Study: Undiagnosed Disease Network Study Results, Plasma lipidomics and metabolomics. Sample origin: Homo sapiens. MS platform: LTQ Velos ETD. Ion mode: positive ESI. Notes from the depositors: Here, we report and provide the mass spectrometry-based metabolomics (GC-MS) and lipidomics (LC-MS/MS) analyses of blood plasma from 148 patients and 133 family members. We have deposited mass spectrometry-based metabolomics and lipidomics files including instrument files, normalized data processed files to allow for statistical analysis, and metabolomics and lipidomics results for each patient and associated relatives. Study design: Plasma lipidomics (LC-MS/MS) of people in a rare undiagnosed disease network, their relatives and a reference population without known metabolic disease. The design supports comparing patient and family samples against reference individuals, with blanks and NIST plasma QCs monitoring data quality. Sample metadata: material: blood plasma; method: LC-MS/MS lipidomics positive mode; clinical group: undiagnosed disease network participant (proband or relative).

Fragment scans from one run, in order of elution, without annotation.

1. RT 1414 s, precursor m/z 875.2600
strong (>30%): 692.5286 815.5321 816.5060
medium (5-30%): 184.0475 587.3845 619.6447 712.5412 795.5456 840.5076 843.6121 856.5996 857.4758
weak (<5%): 301.1857 506.2629 669.5414 691.4725 772.6479 780.4959 817.5458 828.6609 837.5199 839.4567

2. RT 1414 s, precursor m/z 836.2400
strong (>30%): 652.6003 653.6033 776.5927
medium (5-30%): 146.9816 357.0672 777.5952
weak (<5%): 149.0449 221.0839 223.0786 281.0520 283.0501 355.0687 356.0700 358.0686 612.6099

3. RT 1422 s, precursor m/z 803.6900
strong (>30%): 184.0240
medium (5-30%): 185.0101 784.6362 785.6802
weak (<5%): 186.0370

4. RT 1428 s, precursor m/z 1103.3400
strong (>30%): 237.0794 238.0799
medium (5-30%): 163.0605 223.0638 239.0759
weak (<5%): 149.0444 207.0683 224.0642 225.0426 240.0766 281.0511 311.0978 312.1003 313.0936

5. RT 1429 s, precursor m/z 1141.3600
strong (>30%): 823.6024 900.8220 1080.9291 1081.9719 1122.8634
medium (5-30%): 498.3443 542.5090 744.3486 753.7287 807.8738 849.7628 899.7007 935.1594 969.6221 991.7231 1048.9902 1068.1393 1089.6892 1094.8235 1107.7854 1114.6364 1124.1989

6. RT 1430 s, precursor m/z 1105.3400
strong (>30%): 237.0795 238.0801 239.0761
medium (5-30%): 163.0605 223.0640 240.0773
weak (<5%): 149.0454 207.0687 221.0833 224.0644 225.0482 241.0726 311.0982 312.0988 313.0952

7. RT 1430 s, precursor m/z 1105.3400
strong (>30%): 1056.1531
medium (5-30%): 1055.2457
weak (<5%): 237.0131 238.0168 238.9899 832.1572 833.1426 834.1619

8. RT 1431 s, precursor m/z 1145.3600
strong (>30%): 825.8148 1011.5136 1085.6613 1093.0541 1127.5875
medium (5-30%): 387.7872 563.3136 696.9934 743.5528 764.6881 766.6672 811.8092 824.1273 824.7988 878.6725 893.0867 907.1116 983.8286 1041.2317 1060.5511 1118.5524 1126.8488

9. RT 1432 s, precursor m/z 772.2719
strong (>30%): 149.0448 221.0844 225.0429 239.0952 281.0513 299.0619
medium (5-30%): 147.0657 167.0556 207.0322 295.1030 355.0700 369.1225
weak (<5%): 184.0736 209.0119 285.0105

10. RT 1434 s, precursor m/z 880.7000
strong (>30%): 183.9527
medium (5-30%): 184.9542 185.9378 820.7271 821.6812
weak (<5%): 592.4148 593.3931 696.6481 697.6790 861.6694 862.6074

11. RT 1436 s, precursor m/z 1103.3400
strong (>30%): 237.0793 238.0798
medium (5-30%): 223.0637 239.0759 311.0961
weak (<5%): 163.0595 165.8668 207.0686 240.0765 357.0737 400.8982 529.3802 684.0377 693.1849 719.1918 726.3295 779.8527 837.3602 838.9882 951.9790 979.3605 980.9607

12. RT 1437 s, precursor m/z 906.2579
strong (>30%): 149.0449 184.0734 221.0845 225.0429 281.0513 299.0618 341.0178 355.0701 359.0287 429.0887
medium (5-30%): 147.0656 167.0555 207.0324 239.0951 266.9990 285.0099 326.9656 344.9767 400.9845 415.0370 418.9948 475.0038
